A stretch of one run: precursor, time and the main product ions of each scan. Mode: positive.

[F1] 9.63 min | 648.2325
m/e | rel_int
---: | ---:
273.241 | 25
337.169 | 284
338.177 | 28
628.539 | 24
628.879 | 219
629.215 | 228
629.552 | 97
630.216 | 27
646.545 | 25
648.232 | 999

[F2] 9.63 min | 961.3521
m/e | rel_int
---: | ---:
226.995 | 45
930.806 | 129
931.278 | 79
931.826 | 409
932.328 | 395
932.830 | 187
933.329 | 55
958.862 | 56
959.840 | 351
961.352 | 999

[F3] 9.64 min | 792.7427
m/e | rel_int
---: | ---:
216.962 | 27
226.995 | 75
482.399 | 25
756.672 | 22
768.675 | 36
788.735 | 36
789.745 | 22
790.787 | 22
791.059 | 29
792.750 | 999

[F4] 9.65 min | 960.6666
m/e | rel_int
---: | ---:
563.381 | 21
930.619 | 100
931.122 | 73
931.644 | 150
932.149 | 93
932.644 | 33
957.662 | 27
958.177 | 39
958.693 | 47
960.666 | 999

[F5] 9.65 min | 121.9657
m/e | rel_int
---: | ---:
121.088 | 88
121.966 | 999
122.063 | 46
122.096 | 518

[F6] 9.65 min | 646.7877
m/e | rel_int
---: | ---:
247.829 | 166
337.103 | 999
361.233 | 125
380.250 | 126
505.326 | 171
628.764 | 366
629.098 | 394
629.433 | 336
643.742 | 125
644.084 | 136

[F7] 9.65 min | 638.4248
m/e | rel_int
---: | ---:
186.123 | 104
226.952 | 295
247.832 | 123
305.878 | 108
309.271 | 136
362.932 | 118
409.272 | 150
430.916 | 127
636.592 | 104
638.427 | 999

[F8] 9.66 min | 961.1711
m/e | rel_int
---: | ---:
930.619 | 66
931.122 | 61
931.640 | 103
932.141 | 71
932.654 | 40
958.190 | 52
958.687 | 67
959.185 | 28
959.659 | 260
961.170 | 999

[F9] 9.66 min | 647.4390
m/e | rel_int
---: | ---:
115.078 | 40
186.125 | 46
313.196 | 40
337.107 | 262
389.255 | 77
447.296 | 42
505.342 | 59
628.762 | 89
629.097 | 152
647.437 | 999

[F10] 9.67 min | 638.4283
m/e | rel_int
---: | ---:
81.030 | 134
158.964 | 101
226.952 | 257
283.264 | 131
309.280 | 77
362.926 | 89
430.915 | 132
438.286 | 77
636.598 | 114
638.429 | 999

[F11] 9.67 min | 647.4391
m/e | rel_int
---: | ---:
117.092 | 43
247.829 | 38
337.105 | 157
447.292 | 49
467.311 | 33
621.419 | 31
628.767 | 30
629.424 | 31
645.786 | 34
647.438 | 999

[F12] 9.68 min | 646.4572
m/e | rel_int
---: | ---:
99.081 | 251
244.168 | 275
247.833 | 241
267.178 | 382
325.216 | 344
337.110 | 999
447.293 | 342
467.312 | 247
563.385 | 393
646.462 | 380

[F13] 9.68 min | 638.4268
m/e | rel_int
---: | ---:
158.967 | 95
226.953 | 86
244.169 | 68
267.182 | 72
283.263 | 109
325.215 | 69
380.247 | 100
438.291 | 75
636.589 | 75
638.432 | 999

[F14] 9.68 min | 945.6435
m/e | rel_int
---: | ---:
226.948 | 69
389.257 | 30
563.371 | 51
563.409 | 34
621.410 | 49
922.636 | 79
923.140 | 130
943.167 | 72
943.680 | 64
945.648 | 999

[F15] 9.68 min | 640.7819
m/e | rel_int
---: | ---:
267.181 | 63
389.252 | 79
637.436 | 77
637.699 | 71
637.759 | 69
637.938 | 63
638.094 | 844
638.427 | 999
638.765 | 522
639.096 | 193

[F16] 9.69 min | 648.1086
m/e | rel_int
---: | ---:
99.081 | 7
247.827 | 8
325.213 | 9
337.104 | 34
380.247 | 9
563.382 | 9
621.421 | 10
629.095 | 7
646.445 | 11
648.109 | 999

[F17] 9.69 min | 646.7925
m/e | rel_int
---: | ---:
81.033 | 294
117.092 | 300
247.828 | 281
267.179 | 414
337.104 | 999
387.238 | 318
389.253 | 491
447.294 | 383
505.334 | 450
621.424 | 308

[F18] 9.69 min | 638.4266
m/e | rel_int
---: | ---:
117.092 | 96
226.953 | 139
273.187 | 59
325.211 | 99
380.246 | 65
409.271 | 90
438.286 | 51
447.293 | 65
636.593 | 94
638.431 | 999

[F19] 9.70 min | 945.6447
m/e | rel_int
---: | ---:
117.093 | 34
226.953 | 23
273.185 | 27
418.301 | 25
563.372 | 25
922.635 | 52
923.140 | 67
943.166 | 47
943.661 | 46
945.644 | 999

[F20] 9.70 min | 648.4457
m/e | rel_int
---: | ---:
117.092 | 6
273.188 | 6
337.108 | 29
389.253 | 6
447.295 | 7
467.312 | 6
505.333 | 8
646.457 | 10
646.787 | 8
648.446 | 999

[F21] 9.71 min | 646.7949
m/e | rel_int
---: | ---:
99.081 | 438
117.092 | 410
186.125 | 374
305.876 | 418
337.106 | 999
447.293 | 395
505.343 | 664
563.378 | 431
621.425 | 847
622.424 | 450

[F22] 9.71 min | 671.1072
m/e | rel_int
---: | ---:
226.951 | 50
647.445 | 113
647.772 | 101
648.114 | 951
648.271 | 36
648.444 | 999
648.781 | 599
649.119 | 312
649.451 | 118
669.437 | 175

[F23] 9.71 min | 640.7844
m/e | rel_int
---: | ---:
117.092 | 99
248.166 | 87
447.294 | 122
467.315 | 108
496.328 | 95
637.436 | 90
638.096 | 820
638.431 | 999
638.765 | 650
639.101 | 307

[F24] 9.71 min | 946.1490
m/e | rel_int
---: | ---:
117.092 | 34
226.954 | 63
563.378 | 34
679.466 | 37
735.495 | 30
922.643 | 121
923.150 | 71
923.641 | 65
943.167 | 30
946.151 | 999

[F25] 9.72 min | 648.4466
m/e | rel_int
---: | ---:
117.091 | 8
186.125 | 6
247.832 | 9
267.179 | 9
337.107 | 19
447.298 | 7
505.339 | 8
646.461 | 8
646.788 | 8
648.446 | 999

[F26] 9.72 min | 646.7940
m/e | rel_int
---: | ---:
186.126 | 392
267.179 | 700
337.107 | 999
389.254 | 493
438.292 | 410
447.293 | 491
505.340 | 621
563.383 | 396
621.424 | 767
646.790 | 576

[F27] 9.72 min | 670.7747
m/e | rel_int
---: | ---:
226.956 | 32
647.444 | 39
647.777 | 93
648.113 | 914
648.446 | 999
648.694 | 26
648.784 | 793
649.117 | 325
649.448 | 90
649.776 | 45

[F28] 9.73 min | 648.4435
m/e | rel_int
---: | ---:
267.178 | 9
273.187 | 6
305.873 | 7
337.105 | 24
447.294 | 7
505.334 | 7
621.419 | 6
646.460 | 8
646.790 | 7
648.444 | 999

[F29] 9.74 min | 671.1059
m/e | rel_int
---: | ---:
647.429 | 52
647.781 | 41
648.110 | 857
648.445 | 999
648.706 | 30
648.778 | 556
649.114 | 302
649.452 | 99
667.459 | 29
669.438 | 107

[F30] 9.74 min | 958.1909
m/e | rel_int
---: | ---:
331.207 | 210
447.295 | 317
505.341 | 180
563.378 | 341
621.418 | 446
679.460 | 352
680.463 | 190
737.514 | 372
795.544 | 322
958.196 | 999

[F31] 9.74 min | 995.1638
m/e | rel_int
---: | ---:
226.951 | 63
337.107 | 75
959.648 | 76
960.163 | 69
960.667 | 994
961.168 | 999
961.673 | 630
962.172 | 193
962.686 | 75
995.158 | 79

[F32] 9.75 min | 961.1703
m/e | rel_int
---: | ---:
505.336 | 5
563.383 | 6
621.411 | 6
679.462 | 8
737.499 | 6
958.189 | 25
958.692 | 32
959.198 | 17
959.658 | 50
961.171 | 999

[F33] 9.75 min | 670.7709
m/e | rel_int
---: | ---:
226.953 | 36
647.440 | 25
647.764 | 26
648.110 | 922
648.443 | 999
648.781 | 583
649.113 | 222
649.449 | 97
667.445 | 47
667.791 | 40

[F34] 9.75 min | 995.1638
m/e | rel_int
---: | ---:
226.952 | 80
959.654 | 79
960.166 | 59
960.668 | 999
961.032 | 36
961.170 | 980
961.673 | 675
962.175 | 185
962.668 | 75
995.171 | 53

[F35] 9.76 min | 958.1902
m/e | rel_int
---: | ---:
505.332 | 307
563.376 | 298
621.416 | 375
677.455 | 216
679.457 | 334
737.504 | 306
795.541 | 262
853.583 | 329
911.628 | 302
958.192 | 999

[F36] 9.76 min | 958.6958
m/e | rel_int
---: | ---:
505.339 | 185
563.378 | 249
621.421 | 223
679.461 | 252
737.503 | 184
738.516 | 127
795.551 | 313
853.588 | 147
911.633 | 167
958.697 | 999

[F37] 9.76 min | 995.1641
m/e | rel_int
---: | ---:
226.951 | 44
337.106 | 86
959.650 | 54
960.153 | 93
960.671 | 999
961.174 | 961
961.676 | 592
962.176 | 276
962.687 | 79
995.170 | 73

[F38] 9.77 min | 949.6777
m/e | rel_int
---: | ---:
175.135 | 138
244.167 | 139
273.192 | 132
621.421 | 166
737.503 | 192
945.651 | 871
946.150 | 999
946.655 | 649
947.158 | 310
947.656 | 131

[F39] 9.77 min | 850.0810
m/e | rel_int
---: | ---:
87.047 | 107
379.916 | 72
648.776 | 100
805.531 | 107
826.579 | 211
827.071 | 193
827.595 | 100
847.100 | 107
847.931 | 75
850.083 | 999

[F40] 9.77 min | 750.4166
m/e | rel_int
---: | ---:
158.967 | 70
226.954 | 54
447.909 | 53
693.353 | 148
694.364 | 51
709.386 | 999
710.389 | 373
711.385 | 448
712.397 | 92
748.517 | 77

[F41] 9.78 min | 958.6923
m/e | rel_int
---: | ---:
389.257 | 112
563.382 | 107
621.420 | 177
679.465 | 142
737.512 | 181
795.550 | 211
853.579 | 85
937.146 | 115
957.164 | 114
958.692 | 999

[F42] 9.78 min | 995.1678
m/e | rel_int
---: | ---:
226.952 | 51
337.103 | 45
959.645 | 64
960.142 | 70
960.671 | 999
961.172 | 924
961.673 | 570
962.170 | 210
962.680 | 115
995.166 | 64

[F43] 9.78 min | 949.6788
m/e | rel_int
---: | ---:
175.135 | 228
273.185 | 207
563.388 | 260
679.471 | 215
737.508 | 190
795.555 | 233
945.648 | 761
946.150 | 999
946.649 | 571
947.153 | 359

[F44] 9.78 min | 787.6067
m/e | rel_int
---: | ---:
187.037 | 359
226.950 | 72
783.537 | 453
783.880 | 999
784.211 | 807
784.549 | 363
784.881 | 179
785.531 | 210
786.019 | 232
787.608 | 295

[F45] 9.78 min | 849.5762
m/e | rel_int
---: | ---:
226.952 | 182
337.121 | 72
814.520 | 74
815.541 | 71
827.575 | 113
845.696 | 67
846.678 | 85
847.109 | 67
847.604 | 142
849.579 | 999

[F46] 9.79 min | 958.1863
m/e | rel_int
---: | ---:
389.245 | 250
563.380 | 509
621.419 | 288
679.464 | 280
737.509 | 256
795.545 | 375
853.585 | 304
911.628 | 252
936.647 | 305
958.186 | 999

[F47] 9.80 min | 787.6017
m/e | rel_int
---: | ---:
187.037 | 188
783.538 | 529
783.876 | 999
784.211 | 679
784.543 | 368
784.880 | 157
785.210 | 108
785.516 | 271
786.025 | 232
787.600 | 371

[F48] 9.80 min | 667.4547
m/e | rel_int
---: | ---:
226.953 | 124
362.929 | 59
430.912 | 40
648.111 | 941
648.446 | 999
648.704 | 44
648.779 | 487
649.113 | 177
649.448 | 65
667.456 | 222

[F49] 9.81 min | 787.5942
m/e | rel_int
---: | ---:
187.036 | 362
226.950 | 98
783.537 | 765
783.875 | 999
784.208 | 992
784.538 | 286
784.884 | 228
785.522 | 337
786.027 | 237
787.598 | 460

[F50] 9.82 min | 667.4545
m/e | rel_int
---: | ---:
158.963 | 49
226.954 | 199
362.925 | 81
430.908 | 32
648.109 | 999
648.446 | 875
648.778 | 473
649.106 | 186
662.144 | 35
667.454 | 723

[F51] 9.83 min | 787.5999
m/e | rel_int
---: | ---:
187.037 | 431
783.539 | 445
783.873 | 999
784.210 | 815
784.541 | 490
784.878 | 148
785.201 | 65
785.515 | 338
786.020 | 263
787.595 | 523

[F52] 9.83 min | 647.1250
m/e | rel_int
---: | ---:
247.829 | 375
267.178 | 538
331.231 | 327
337.105 | 999
380.250 | 340
389.247 | 625
447.290 | 522
467.307 | 403
505.332 | 461
563.376 | 438

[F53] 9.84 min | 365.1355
m/e | rel_int
---: | ---:
90.977 | 70
158.964 | 78
225.086 | 9
226.906 | 7
226.953 | 101
230.993 | 5
243.099 | 17
298.969 | 8
363.238 | 25
365.136 | 999

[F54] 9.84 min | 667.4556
m/e | rel_int
---: | ---:
158.964 | 66
226.952 | 168
362.928 | 60
430.913 | 47
648.112 | 601
648.444 | 518
648.779 | 312
649.116 | 103
649.445 | 35
667.455 | 999

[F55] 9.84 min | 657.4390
m/e | rel_int
---: | ---:
117.091 | 110
247.165 | 71
309.274 | 68
334.894 | 68
338.107 | 64
352.900 | 82
653.788 | 108
654.102 | 113
655.450 | 177
657.447 | 999

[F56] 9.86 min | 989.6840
m/e | rel_int
---: | ---:
226.958 | 35
959.653 | 96
960.153 | 91
960.663 | 283
961.174 | 262
961.679 | 147
986.684 | 36
987.218 | 32
987.718 | 67
989.689 | 999

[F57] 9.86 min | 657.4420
m/e | rel_int
---: | ---:
186.127 | 75
215.147 | 77
226.953 | 107
247.153 | 91
387.234 | 91
653.776 | 144
654.106 | 144
654.407 | 87
655.441 | 76
657.439 | 999

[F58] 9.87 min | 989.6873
m/e | rel_int
---: | ---:
226.951 | 42
959.642 | 80
960.141 | 67
960.657 | 205
961.168 | 154
961.660 | 87
962.162 | 23
987.208 | 37
987.713 | 36
989.686 | 999

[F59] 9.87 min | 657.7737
m/e | rel_int
---: | ---:
184.889 | 49
226.954 | 70
247.827 | 80
267.180 | 50
309.274 | 52
327.125 | 48
642.097 | 60
642.456 | 48
654.445 | 63
657.776 | 999

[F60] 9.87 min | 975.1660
m/e | rel_int
---: | ---:
226.952 | 385
362.928 | 156
702.862 | 59
770.854 | 53
838.634 | 70
839.634 | 56
951.668 | 87
972.659 | 100
973.652 | 136
975.167 | 999

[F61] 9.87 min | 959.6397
m/e | rel_int
---: | ---:
87.047 | 38
226.950 | 66
563.379 | 30
936.640 | 76
937.148 | 90
937.639 | 66
955.624 | 37
957.166 | 76
957.672 | 83
959.639 | 999

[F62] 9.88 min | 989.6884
m/e | rel_int
---: | ---:
226.951 | 14
959.649 | 43
960.156 | 39
960.666 | 133
961.168 | 62
961.674 | 49
986.708 | 29
987.215 | 24
987.717 | 51
989.688 | 999

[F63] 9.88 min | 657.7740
m/e | rel_int
---: | ---:
117.090 | 59
158.967 | 49
216.917 | 44
226.952 | 76
409.265 | 63
429.282 | 54
437.286 | 55
438.286 | 58
654.430 | 49
657.778 | 999

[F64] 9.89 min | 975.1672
m/e | rel_int
---: | ---:
158.963 | 91
226.951 | 203
362.930 | 93
430.912 | 90
951.661 | 100
952.171 | 83
971.669 | 60
972.690 | 78
973.168 | 68
975.168 | 999

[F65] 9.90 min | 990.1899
m/e | rel_int
---: | ---:
226.950 | 27
959.631 | 37
960.138 | 28
960.658 | 44
961.166 | 42
987.203 | 26
987.722 | 28
988.229 | 30
988.681 | 258
990.188 | 999

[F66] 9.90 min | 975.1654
m/e | rel_int
---: | ---:
226.952 | 138
362.925 | 70
621.421 | 36
838.620 | 38
951.659 | 34
952.163 | 68
952.649 | 58
972.183 | 46
973.181 | 55
975.165 | 999

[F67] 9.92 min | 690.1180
m/e | rel_int
---: | ---:
226.951 | 71
666.785 | 168
667.119 | 183
667.456 | 906
667.788 | 999
668.123 | 514
668.463 | 288
668.791 | 111
686.443 | 65
687.459 | 79

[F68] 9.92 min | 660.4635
m/e | rel_int
---: | ---:
81.033 | 88
99.082 | 87
186.125 | 70
247.831 | 87
447.295 | 78
657.441 | 966
657.778 | 999
658.110 | 880
658.444 | 237
658.778 | 76

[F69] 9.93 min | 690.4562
m/e | rel_int
---: | ---:
420.882 | 45
666.742 | 46
666.781 | 114
667.122 | 199
667.376 | 48
667.455 | 999
667.792 | 940
668.126 | 808
668.456 | 258
668.793 | 104

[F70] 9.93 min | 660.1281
m/e | rel_int
---: | ---:
117.092 | 109
247.830 | 164
267.177 | 144
305.876 | 87
380.248 | 83
409.264 | 83
657.442 | 901
657.776 | 999
658.111 | 548
658.444 | 283

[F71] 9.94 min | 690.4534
m/e | rel_int
---: | ---:
666.794 | 114
667.118 | 107
667.456 | 930
667.794 | 999
668.127 | 493
668.464 | 305
668.797 | 124
669.133 | 42
686.796 | 40
687.452 | 42

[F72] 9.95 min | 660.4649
m/e | rel_int
---: | ---:
247.830 | 209
409.265 | 127
438.292 | 145
447.297 | 99
467.308 | 107
657.443 | 999
657.773 | 888
658.109 | 784
658.445 | 396
658.782 | 119

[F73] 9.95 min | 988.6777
m/e | rel_int
---: | ---:
226.952 | 106
563.383 | 68
621.422 | 86
679.468 | 87
737.507 | 102
738.511 | 81
959.639 | 69
965.658 | 91
969.669 | 73
988.672 | 999

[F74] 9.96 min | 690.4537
m/e | rel_int
---: | ---:
666.785 | 72
667.119 | 81
667.458 | 999
667.792 | 981
668.129 | 640
668.466 | 294
668.795 | 134
669.126 | 30
686.806 | 27
687.476 | 30

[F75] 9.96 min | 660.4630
m/e | rel_int
---: | ---:
117.091 | 122
247.829 | 214
248.167 | 122
380.244 | 174
409.270 | 201
657.441 | 999
657.774 | 881
658.105 | 418
658.449 | 239
658.782 | 147

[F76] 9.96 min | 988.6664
m/e | rel_int
---: | ---:
563.387 | 60
621.413 | 64
679.464 | 64
737.500 | 79
795.545 | 58
853.589 | 73
965.656 | 51
966.164 | 61
986.196 | 62
988.670 | 999

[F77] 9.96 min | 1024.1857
m/e | rel_int
---: | ---:
226.949 | 99
365.135 | 92
988.677 | 158
989.161 | 131
989.689 | 999
990.193 | 982
990.694 | 659
991.195 | 388
991.695 | 95
1024.188 | 131

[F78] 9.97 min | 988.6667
m/e | rel_int
---: | ---:
226.952 | 53
621.426 | 50
679.472 | 48
737.501 | 50
795.542 | 64
911.627 | 49
966.160 | 55
986.205 | 45
986.687 | 61
988.672 | 999

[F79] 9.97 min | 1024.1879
m/e | rel_int
---: | ---:
158.964 | 44
226.950 | 116
365.134 | 53
988.667 | 165
989.172 | 177
989.688 | 999
990.193 | 890
990.692 | 592
991.193 | 235
991.690 | 154

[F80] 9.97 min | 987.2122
m/e | rel_int
---: | ---:
226.951 | 365
447.299 | 163
505.335 | 164
563.375 | 193
621.425 | 167
679.464 | 190
737.489 | 209
911.631 | 157
982.307 | 145
987.218 | 999

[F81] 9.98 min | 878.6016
m/e | rel_int
---: | ---:
200.955 | 66
226.952 | 186
362.932 | 89
430.912 | 76
855.598 | 114
856.086 | 101
860.945 | 60
876.128 | 76
876.618 | 118
878.598 | 999

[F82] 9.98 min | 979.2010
m/e | rel_int
---: | ---:
117.092 | 175
175.134 | 139
226.951 | 293
389.248 | 136
679.462 | 179
853.591 | 129
974.667 | 561
975.169 | 917
975.673 | 999
976.189 | 353

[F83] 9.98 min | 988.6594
m/e | rel_int
---: | ---:
505.328 | 35
563.376 | 43
679.461 | 44
737.498 | 51
795.545 | 37
965.661 | 85
966.171 | 51
986.194 | 38
986.693 | 65
988.665 | 999

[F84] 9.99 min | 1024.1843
m/e | rel_int
---: | ---:
226.954 | 68
365.135 | 70
988.668 | 137
989.163 | 129
989.687 | 789
990.191 | 999
990.693 | 506
991.195 | 191
991.703 | 99
1024.182 | 79

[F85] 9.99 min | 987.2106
m/e | rel_int
---: | ---:
226.954 | 293
505.341 | 308
563.383 | 308
679.456 | 431
737.496 | 275
795.548 | 368
853.587 | 352
911.622 | 310
966.146 | 308
987.214 | 999

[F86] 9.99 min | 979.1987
m/e | rel_int
---: | ---:
226.951 | 316
302.210 | 197
621.418 | 171
679.459 | 190
737.506 | 203
795.543 | 222
974.660 | 292
975.165 | 999
975.670 | 573
976.175 | 323

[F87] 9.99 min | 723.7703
m/e | rel_int
---: | ---:
226.951 | 115
667.456 | 999
667.791 | 667
668.130 | 502
668.454 | 242
668.795 | 97
685.438 | 273
686.432 | 70
720.458 | 106
721.622 | 221

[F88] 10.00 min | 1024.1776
m/e | rel_int
---: | ---:
226.948 | 59
365.135 | 46
988.661 | 151
989.167 | 134
989.687 | 895
990.189 | 999
990.687 | 426
991.190 | 193
991.684 | 67
1024.185 | 56

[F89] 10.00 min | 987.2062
m/e | rel_int
---: | ---:
87.044 | 291
621.417 | 290
679.463 | 339
737.500 | 367
738.502 | 275
853.586 | 380
965.656 | 290
966.159 | 548
966.666 | 378
987.208 | 999

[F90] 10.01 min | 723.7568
m/e | rel_int
---: | ---:
226.953 | 193
667.457 | 709
667.788 | 999
668.123 | 707
668.457 | 173
668.785 | 151
685.430 | 273
720.611 | 97
721.482 | 99
721.627 | 359

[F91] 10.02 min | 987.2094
m/e | rel_int
---: | ---:
226.950 | 194
389.250 | 213
447.298 | 168
505.333 | 184
679.459 | 278
795.542 | 236
853.585 | 207
911.621 | 207
966.168 | 456
987.210 | 999

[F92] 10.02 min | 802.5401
m/e | rel_int
---: | ---:
158.964 | 153
226.952 | 605
362.922 | 160
430.912 | 160
498.904 | 159
783.870 | 164
784.215 | 133
799.641 | 120
800.889 | 123
802.538 | 999

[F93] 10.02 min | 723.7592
m/e | rel_int
---: | ---:
226.954 | 150
667.455 | 991
667.790 | 999
668.126 | 666
668.459 | 336
685.433 | 249
686.435 | 98
720.487 | 88
720.609 | 164
721.622 | 290

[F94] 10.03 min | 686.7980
m/e | rel_int
---: | ---:
226.951 | 28
666.775 | 43
667.098 | 32
667.454 | 999
667.790 | 937
668.121 | 515
668.457 | 185
668.793 | 78
686.800 | 137

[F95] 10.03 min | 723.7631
m/e | rel_int
---: | ---:
226.950 | 77
667.452 | 999
667.787 | 882
668.123 | 559
668.457 | 352
668.783 | 144
685.432 | 211
720.470 | 82
720.610 | 252
721.626 | 159

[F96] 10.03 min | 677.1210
m/e | rel_int
---: | ---:
158.961 | 62
200.947 | 59
226.946 | 72
298.972 | 65
337.106 | 492
365.135 | 999
366.136 | 154
673.431 | 69
675.465 | 94
677.122 | 283

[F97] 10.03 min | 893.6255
m/e | rel_int
---: | ---:
216.920 | 133
226.953 | 605
379.016 | 170
422.877 | 121
667.452 | 213
841.926 | 199
873.327 | 141
891.127 | 135
891.629 | 135
893.615 | 999

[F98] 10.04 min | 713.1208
m/e | rel_int
---: | ---:
667.460 | 725
667.792 | 742
668.118 | 578
668.459 | 199
687.136 | 141
709.738 | 284
710.474 | 156
710.811 | 512
711.144 | 999
711.480 | 292

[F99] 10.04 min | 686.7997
m/e | rel_int
---: | ---:
226.952 | 24
666.769 | 30
667.111 | 26
667.453 | 999
667.788 | 995
668.125 | 595
668.461 | 212
668.788 | 67
683.615 | 32
686.798 | 258

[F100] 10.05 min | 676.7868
m/e | rel_int
---: | ---:
287.181 | 71
337.100 | 368
338.104 | 115
365.136 | 999
366.142 | 99
631.407 | 70
673.123 | 147
673.450 | 146
674.806 | 81
676.785 | 535

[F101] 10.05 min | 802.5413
m/e | rel_int
---: | ---:
226.951 | 715
362.923 | 154
430.911 | 259
498.907 | 123
566.885 | 124
667.785 | 196
783.547 | 193
783.865 | 151
799.661 | 185
802.536 | 999

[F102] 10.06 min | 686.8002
m/e | rel_int
---: | ---:
226.952 | 30
666.769 | 35
667.106 | 30
667.455 | 919
667.789 | 999
668.125 | 524
668.461 | 242
668.795 | 76
683.619 | 41
686.803 | 423

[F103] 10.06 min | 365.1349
m/e | rel_int
---: | ---:
90.978 | 94
158.964 | 79
226.158 | 8
226.950 | 125
227.952 | 12
243.108 | 18
353.271 | 9
363.243 | 29
363.282 | 9
365.134 | 999

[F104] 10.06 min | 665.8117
m/e | rel_int
---: | ---:
99.080 | 587
117.091 | 669
226.951 | 999
305.872 | 760
438.289 | 876
447.288 | 888
505.333 | 614
563.376 | 733
621.415 | 826
665.803 | 709

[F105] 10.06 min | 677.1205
m/e | rel_int
---: | ---:
158.963 | 119
186.128 | 109
226.949 | 240
337.105 | 647
365.135 | 999
366.139 | 210
673.445 | 178
675.457 | 149
675.574 | 126
677.121 | 614

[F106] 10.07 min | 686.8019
m/e | rel_int
---: | ---:
186.124 | 36
226.952 | 26
667.457 | 999
667.672 | 25
667.790 | 966
668.126 | 588
668.460 | 189
668.793 | 63
683.616 | 40
686.802 | 689

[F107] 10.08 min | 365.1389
m/e | rel_int
---: | ---:
90.977 | 110
158.963 | 81
159.970 | 10
163.000 | 9
226.916 | 10
226.951 | 128
243.093 | 14
297.133 | 8
363.241 | 14
365.135 | 999

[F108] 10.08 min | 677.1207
m/e | rel_int
---: | ---:
117.092 | 84
337.104 | 295
365.136 | 999
366.146 | 150
466.306 | 62
631.409 | 65
643.847 | 54
675.451 | 68
675.564 | 79
677.123 | 703

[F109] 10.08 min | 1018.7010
m/e | rel_int
---: | ---:
226.951 | 176
362.925 | 141
988.672 | 166
989.171 | 124
989.688 | 866
990.188 | 999
990.700 | 419
991.178 | 139
991.705 | 88
1018.702 | 903

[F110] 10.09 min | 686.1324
m/e | rel_int
---: | ---:
666.771 | 49
667.457 | 999
667.795 | 819
668.128 | 452
668.456 | 79
668.797 | 29
682.615 | 82
683.621 | 80
684.472 | 62
686.132 | 845

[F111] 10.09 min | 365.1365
m/e | rel_int
---: | ---:
90.977 | 105
108.985 | 9
158.965 | 108
226.951 | 121
227.952 | 16
249.965 | 8
290.134 | 9
299.050 | 8
363.244 | 15
365.136 | 999

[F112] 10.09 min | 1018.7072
m/e | rel_int
---: | ---:
226.952 | 110
337.101 | 59
988.670 | 69
988.731 | 69
989.159 | 105
989.589 | 70
989.688 | 437
990.199 | 343
990.697 | 339
1018.706 | 999

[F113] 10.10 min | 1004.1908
m/e | rel_int
---: | ---:
226.948 | 228
337.104 | 363
338.114 | 135
362.926 | 150
430.912 | 114
505.348 | 82
702.870 | 109
981.682 | 65
1001.708 | 69
1004.191 | 999

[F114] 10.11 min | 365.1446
m/e | rel_int
---: | ---:
90.929 | 46
90.977 | 999
158.965 | 691
226.954 | 727
227.958 | 68
252.878 | 45
327.021 | 58
333.312 | 41
363.209 | 53
363.243 | 48

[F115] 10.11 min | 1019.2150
m/e | rel_int
---: | ---:
158.964 | 74
226.953 | 137
988.674 | 57
989.167 | 91
989.689 | 311
990.188 | 443
990.697 | 134
991.180 | 53
1017.703 | 539
1019.209 | 999

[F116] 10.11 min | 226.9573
m/e | rel_int
---: | ---:
90.977 | 999
158.966 | 274
167.176 | 21

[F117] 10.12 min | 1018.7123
m/e | rel_int
---: | ---:
226.953 | 73
362.929 | 25
988.660 | 47
989.692 | 176
990.189 | 165
990.705 | 77
991.210 | 32
1016.237 | 35
1016.728 | 24
1018.710 | 999

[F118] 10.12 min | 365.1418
m/e | rel_int
---: | ---:
90.978 | 105
158.964 | 110
163.074 | 9
226.954 | 89
227.957 | 12
264.892 | 9
283.284 | 7
363.217 | 7
363.255 | 17
365.138 | 999

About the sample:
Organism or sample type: Homo sapiens
Instrument: maXis
Preparation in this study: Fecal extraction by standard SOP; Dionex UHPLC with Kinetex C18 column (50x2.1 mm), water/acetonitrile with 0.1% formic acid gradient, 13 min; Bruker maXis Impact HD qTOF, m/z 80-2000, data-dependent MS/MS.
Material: feces
Study: Danone fermentation study
Repository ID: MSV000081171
